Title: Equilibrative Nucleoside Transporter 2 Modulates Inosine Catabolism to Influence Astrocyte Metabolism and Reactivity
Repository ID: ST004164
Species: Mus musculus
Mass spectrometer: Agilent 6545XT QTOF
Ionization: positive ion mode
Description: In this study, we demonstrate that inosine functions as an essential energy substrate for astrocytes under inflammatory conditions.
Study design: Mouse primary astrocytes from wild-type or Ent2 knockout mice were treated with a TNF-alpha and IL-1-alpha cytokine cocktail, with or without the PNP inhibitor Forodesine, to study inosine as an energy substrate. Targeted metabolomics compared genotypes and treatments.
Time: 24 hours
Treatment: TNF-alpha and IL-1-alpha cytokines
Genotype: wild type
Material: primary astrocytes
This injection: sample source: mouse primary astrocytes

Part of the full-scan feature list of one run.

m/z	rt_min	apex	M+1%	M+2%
222.112	14.09	3.3e2	-	-
195.138	14.09	3.1e2	-	-
152.070	14.14	2.9e2	-	-
82.914	14.14	2.7e2	-	-
306.857	14.16	4.9e2	-	-
198.196	14.16	2.9e2	-	-
288.288	14.16	2.8e2	-	-
393.285	14.18	2.7e2	-	-
139.094	14.19	3.0e2	-	-
169.085	14.20	3.5e2	-	-
234.917	14.21	2.9e2	-	-
180.978	14.22	3.2e2	-	-
152.070	14.24	2.8e2	-	-
110.071	14.25	3.6e2	-	-
485.428	14.27	3.6e2	-	-
372.829	14.27	2.7e2	-	-
393.284	14.27	2.9e2	-	-
156.139	14.32	3.8e2	-	-
399.347	14.32	2.8e2	-	-
372.827	14.35	2.6e2	-	-
356.854	14.38	2.7e2	-	-
263.146	14.39	3.1e2	-	-
149.023	14.40	3.5e2	-	-
99.978	14.41	2.8e2	-	-
234.917	14.42	3.2e2	-	-
399.346	14.43	2.8e2	-	-
162.899	14.44	3.6e2	-	-
143.018	14.44	3.4e2	-	-
101.008	14.45	3.1e2	-	-
146.926	14.47	3.3e2	-	-
109.101	14.47	2.8e2	-	-
139.075	14.49	2.9e2	-	-
125.071	14.52	3.3e2	-	-
234.917	14.52	2.9e2	-	-
288.288	14.53	2.9e2	-	-
99.973	14.54	3.1e2	-	-
372.829	14.54	2.7e2	-	-
101.060	14.56	3.6e2	-	-
110.071	14.56	3.5e2	-	-
169.085	14.56	3.0e2	-	-
91.054	14.57	2.7e2	-	-
126.021	14.59	3.8e2	-	-
124.076	14.59	3.6e2	-	-
81.913	14.61	3.4e2	-	-
117.110	14.61	3.3e2	-	-
152.070	14.61	4.6e2	-	-
234.917	14.61	2.9e2	-	-
263.145	14.62	3.1e2	-	-
169.086	14.66	3.8e2	-	-
143.117	14.66	3.0e2	-	-
222.112	14.66	3.3e2	-	-
74.096	14.67	4.2e2	-	-
99.978	14.67	3.3e2	-	-
288.288	14.68	2.8e2	-	-
97.065	14.69	8.6e2	-	-
399.346	14.69	2.9e2	-	-
153.138	14.70	3.8e2	-	-
117.110	14.71	2.8e2	-	-
125.071	14.72	3.4e2	-	-
113.060	14.74	4.9e2	-	-
109.101	14.74	3.1e2	-	-
77.038	14.74	2.5e2	-	-
152.070	14.75	3.5e2	-	-
149.023	14.76	4.0e2	-	-
241.002	14.76	3.0e2	-	-
121.101	14.77	3.5e2	-	-
393.285	14.81	3.1e2	-	-
127.074	14.81	2.8e2	-	-
122.096	14.82	2.7e2	-	-
372.829	14.83	2.9e2	-	-
126.022	14.84	3.8e2	-	-
93.070	14.84	2.9e2	-	-
77.038	14.86	3.2e2	-	-
421.328	14.86	2.3e2	-	-
115.076	14.87	3.6e2	-	-
109.100	14.89	3.3e2	-	-
139.094	14.90	3.3e2	-	-
74.096	14.91	4.0e2	-	-
99.977	14.93	3.6e2	-	-
139.075	14.95	4.9e2	-	-
125.071	14.96	3.7e2	-	-
93.070	14.96	2.9e2	-	-
195.138	14.98	2.4e2	-	-
104.071	14.99	3.4e2	-	-
109.101	14.99	3.3e2	-	-
234.917	15.01	3.3e2	-	-
241.002	15.01	2.9e2	-	-
121.101	15.01	3.6e2	-	-
169.085	15.04	4.3e2	-	-
288.288	15.04	3.5e2	-	-
146.926	15.06	3.2e2	-	-
117.110	15.06	3.1e2	-	-
78.956	15.06	3.0e2	-	-
77.038	15.06	2.7e2	-	-
74.096	15.08	4.3e2	-	-
391.284	15.08	2.7e2	-	-
183.101	15.08	2.7e2	-	-
152.070	15.09	3.6e2	-	-
241.002	15.09	3.6e2	-	-
122.096	15.10	3.1e2	-	-
421.328	15.10	2.6e2	-	-
109.064	15.11	3.1e2	-	-
143.118	15.11	2.6e2	-	-
372.829	15.13	3.1e2	-	-
91.054	15.16	2.8e2	-	-
102.969	15.16	3.2e2	-	-
81.913	15.17	4.3e2	-	-
372.829	15.21	3.2e2	-	-
399.346	15.21	3.0e2	-	-
139.094	15.21	3.5e2	-	-
391.283	15.21	2.9e2	-	-
125.071	15.23	3.6e2	-	-
169.085	15.23	3.2e2	-	-
174.160	15.25	3.5e2	-	-
393.285	15.25	3.1e2	-	-
104.071	15.26	3.2e2	-	-
122.097	15.26	2.8e2	-	-
82.914	15.27	2.7e2	-	-
126.021	15.28	3.6e2	-	-
372.829	15.28	2.7e2	-	-
78.956	15.29	2.6e2	-	-
99.978	15.30	3.6e2	-	-
225.131	15.31	2.9e2	-	-
82.065	15.31	3.4e2	-	-
91.054	15.33	2.9e2	-	-
70.065	15.37	2.8e2	-	-
421.328	15.38	2.6e2	-	-
234.917	15.39	3.0e2	-	-
288.289	15.40	3.7e2	-	-
77.038	15.41	3.6e2	-	-
399.347	15.41	2.9e2	-	-
104.071	15.43	4.4e2	-	-
124.076	15.44	3.5e2	-	-
153.091	15.46	2.8e2	-	-
121.101	15.46	4.3e2	-	-
149.023	15.47	4.0e2	-	-
153.138	15.49	3.4e2	-	-
122.096	15.50	2.7e2	-	-
115.076	15.51	3.9e2	-	-
225.131	15.51	3.0e2	-	-
372.829	15.51	3.0e2	-	-
93.070	15.53	3.1e2	-	-
139.095	15.54	3.7e2	-	-
82.065	15.54	3.4e2	-	-
102.968	15.55	2.9e2	-	-
99.978	15.57	4.6e2	-	-
183.101	15.58	2.6e2	-	-
169.086	15.65	3.2e2	-	-
139.094	15.65	3.1e2	-	-
104.071	15.66	3.7e2	-	-
91.054	15.66	3.6e2	-	-
126.021	15.67	3.3e2	-	-
372.830	15.67	2.8e2	-	-
399.346	15.68	3.1e2	-	-
117.110	15.69	2.6e2	-	-
109.101	15.71	2.7e2	-	-
99.972	15.73	4.6e2	-	-
421.328	15.75	3.0e2	-	-
278.954	15.75	2.3e2	-	-
124.086	15.76	3.8e2	-	-
234.917	15.78	2.8e2	-	-
124.076	15.79	4.3e2	-	-
169.086	15.79	3.5e2	-	-
153.138	15.80	3.6e2	-	-
146.926	15.80	3.3e2	-	-
372.829	15.85	2.7e2	-	-
139.094	15.86	2.4e2	-	-
225.131	15.88	3.3e2	-	-
91.054	15.88	2.8e2	-	-
82.065	15.91	3.2e2	-	-
117.110	15.95	2.8e2	-	-
